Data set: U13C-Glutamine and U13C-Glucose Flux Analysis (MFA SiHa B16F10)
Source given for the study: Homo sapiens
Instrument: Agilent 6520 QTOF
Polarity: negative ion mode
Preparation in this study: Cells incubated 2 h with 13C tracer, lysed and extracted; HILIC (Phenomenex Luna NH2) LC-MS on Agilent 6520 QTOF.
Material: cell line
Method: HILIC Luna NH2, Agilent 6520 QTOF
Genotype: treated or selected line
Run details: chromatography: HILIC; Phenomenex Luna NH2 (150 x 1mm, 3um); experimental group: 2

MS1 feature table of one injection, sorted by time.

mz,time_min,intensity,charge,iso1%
726.513,3.49,2.8e3,-,-
245.090,3.49,1.0e3,-,-
727.517,3.51,2.1e3,-,-
465.304,3.51,1.5e3,-,-
701.547,3.51,1.4e3,-,-
156.077,3.51,1.2e3,-,-
368.113,3.51,1.0e3,-,-
693.475,3.52,2.7e3,1,42
729.523,3.52,1.4e3,-,-
731.521,3.52,1.1e3,-,-
789.543,3.52,9.9e2,-,-
688.545,3.54,2.1e3,-,-
513.321,3.54,1.5e3,-,-
642.483,3.54,1.4e3,-,-
694.477,3.54,1.2e3,-,-
513.313,3.56,1.1e3,-,-
738.530,3.57,1.8e3,-,-
766.572,3.57,1.6e3,-,-
680.491,3.57,1.6e3,1,44
292.889,3.57,1.5e3,-,-
707.493,3.57,1.3e3,-,-
309.278,3.57,1.1e3,-,-
800.547,3.57,9.8e2,-,-
739.527,3.59,2.4e3,-,-
677.477,3.61,3.2e3,1,44
703.496,3.61,1.6e3,-,-
475.135,3.61,1.2e3,-,-
733.509,3.62,3.2e3,1,52
195.069,3.62,2.8e3,-,-
679.491,3.62,2.7e3,-,-
156.944,3.62,1.0e3,-,-
791.551,3.64,2.5e3,-,-
329.250,3.64,2.0e3,-,-
311.293,3.64,1.6e3,-,-
230.994,3.64,1.3e3,-,-
281.114,3.64,1.1e3,-,-
217.036,3.66,2.0e3,-,-
740.534,3.66,1.4e3,-,-
787.583,3.66,1.1e3,-,-
308.189,3.67,1.8e3,-,-
691.492,3.67,1.7e3,1,58
272.100,3.67,1.1e3,-,-
334.144,3.67,1.0e3,-,-
788.548,3.69,2.1e3,1,60
131.043,3.69,1.4e3,-,-
447.091,3.71,1.1e3,-,-
469.345,3.72,2.8e3,1,25
303.232,3.72,2.8e3,-,-
467.323,3.72,2.7e3,-,-
465.163,3.72,1.6e3,-,-
280.235,3.72,1.3e3,-,-
305.045,3.72,1.1e3,-,-
305.246,3.72,1.0e3,-,-
465.155,3.74,1.5e3,-,-
170.079,3.74,1.5e3,-,-
814.553,3.74,1.1e3,-,-
301.216,3.76,2.4e3,-,-
326.033,3.76,1.2e3,-,-
730.525,3.77,1.3e3,-,-
271.228,3.79,1.8e3,-,-
838.560,3.81,2.7e3,-,-
734.533,3.81,1.3e3,-,-
352.219,3.81,1.0e3,-,-
351.219,3.82,2.6e3,-,-
441.315,3.84,2.6e3,-,-
781.560,3.84,2.5e3,-,-
267.233,3.84,2.3e3,-,-
263.258,3.84,1.7e3,-,-
277.216,3.84,1.2e3,-,-
214.096,3.86,1.9e3,-,-
767.564,3.86,1.3e3,-,-
691.975,3.86,1.0e3,-,-
227.099,3.87,2.7e3,-,-
841.565,3.87,2.6e3,-,-
259.246,3.87,2.0e3,-,-
817.563,3.87,1.4e3,-,-
305.009,3.87,1.3e3,-,-
235.182,3.87,1.2e3,-,-
277.121,3.87,1.0e3,-,-
226.018,3.87,1.0e3,-,-
343.164,3.89,1.9e3,-,-
839.563,3.89,1.7e3,-,-
249.184,3.89,1.5e3,-,-
499.371,3.89,1.1e3,-,-
261.253,3.91,2.1e3,-,-
731.528,3.91,1.4e3,-,-
91.032,3.91,1.1e3,-,-
298.245,3.91,1.0e3,-,-
113.024,3.92,2.0e3,-,-
369.122,3.92,1.7e3,-,-
271.224,3.92,1.2e3,-,-
687.536,3.92,1.0e3,-,-
251.199,3.92,9.9e2,-,-
242.077,3.94,1.5e3,-,-
399.110,3.94,1.4e3,-,-
694.485,3.94,1.2e3,1,42
156.946,3.94,1.1e3,-,-
203.002,3.94,1.0e3,-,-
297.244,3.96,3.1e3,-,-
287.000,3.96,1.1e3,-,-
465.159,3.97,1.8e3,1,37
767.554,3.97,1.5e3,-,-
818.619,3.97,1.3e3,-,-
482.151,3.97,1.3e3,-,-
735.527,3.97,1.2e3,-,-
272.104,3.97,1.1e3,-,-
222.048,3.97,9.9e2,-,-
220.051,3.99,2.4e3,-,-
299.138,3.99,1.9e3,-,-
117.038,3.99,1.3e3,-,-
275.109,3.99,1.1e3,-,-
91.030,3.99,1.1e3,-,-
564.229,4.01,2.8e3,-,-
567.201,4.01,2.1e3,-,-
882.525,4.01,2.0e3,-,-
228.204,4.01,1.9e3,-,-
286.102,4.01,1.3e3,-,-
482.160,4.01,1.3e3,-,-
305.041,4.01,1.3e3,-,-
404.141,4.01,1.2e3,-,-
868.569,4.01,1.1e3,-,-
709.523,4.01,9.9e2,-,-
186.085,4.02,1.8e3,-,-
291.072,4.02,1.6e3,-,-
572.214,4.02,1.5e3,-,-
475.133,4.02,1.4e3,-,-
447.136,4.02,1.2e3,-,-
499.377,4.02,1.2e3,-,-
131.194,4.02,1.2e3,-,-
392.290,4.02,1.2e3,-,-
479.169,4.02,1.0e3,-,-
509.288,4.02,9.8e2,-,-
484.239,4.04,1.5e3,-,-
120.986,4.04,1.3e3,-,-
566.201,4.04,1.2e3,-,-
735.520,4.04,1.0e3,-,-
371.141,4.04,1.0e3,-,-
399.116,4.04,9.9e2,-,-
573.215,4.06,2.5e3,-,-
226.075,4.06,1.7e3,-,-
376.149,4.06,1.5e3,-,-
732.511,4.06,1.0e3,-,-
377.147,4.07,2.9e3,-,-
312.163,4.07,2.9e3,-,-
143.033,4.07,1.2e3,-,-
558.211,4.07,1.2e3,-,-
325.027,4.07,1.1e3,-,-
222.050,4.07,1.1e3,-,-
907.534,4.07,1.1e3,1,71
763.546,4.09,2.8e3,-,-
229.143,4.09,1.2e3,-,-
270.214,4.09,1.1e3,-,-
208.070,4.11,2.3e3,-,-
733.532,4.11,2.0e3,-,-
90.020,4.11,1.3e3,-,-
71.015,4.11,1.1e3,-,-
353.050,4.11,1.0e3,-,-
154.062,4.12,2.6e3,-,-
213.185,4.12,2.4e3,-,-
484.243,4.12,1.9e3,-,-
91.032,4.12,1.3e3,-,-
225.185,4.14,1.5e3,-,-
143.036,4.14,1.2e3,-,-
356.174,4.16,2.7e3,-,-
765.535,4.16,2.4e3,-,-
100.031,4.16,2.2e3,-,-
868.559,4.16,1.4e3,-,-
153.030,4.16,1.3e3,-,-
245.091,4.17,1.1e3,-,-
874.556,4.21,1.9e3,-,-
807.504,4.22,2.8e3,-,-
110.046,4.22,2.1e3,-,-
873.556,4.22,2.0e3,-,-
220.055,4.22,1.9e3,-,-
299.256,4.22,1.7e3,-,-
343.164,4.22,1.7e3,-,-
822.549,4.22,1.1e3,-,-
270.148,4.22,1.0e3,-,-
810.513,4.26,3.0e3,1,49
157.036,4.26,2.4e3,-,-
897.585,4.26,2.2e3,1,73
917.584,4.26,1.5e3,1,66
821.528,4.26,1.2e3,-,-
847.545,4.27,1.8e3,-,-
553.188,4.27,1.1e3,-,-
166.061,4.27,1.0e3,-,-
845.568,4.29,1.5e3,-,-
763.516,4.29,1.4e3,-,-
850.552,4.29,1.3e3,1,56
783.575,4.29,1.2e3,1,59
309.173,4.29,1.2e3,-,-
848.562,4.29,1.2e3,-,-
875.560,4.29,1.1e3,-,-
896.582,4.31,2.6e3,-,-
808.508,4.31,1.9e3,1,53
629.436,4.31,1.4e3,1,53
482.291,4.31,1.1e3,-,-
824.546,4.31,1.1e3,1,59
867.561,4.32,2.1e3,-,-
146.081,4.32,1.0e3,-,-
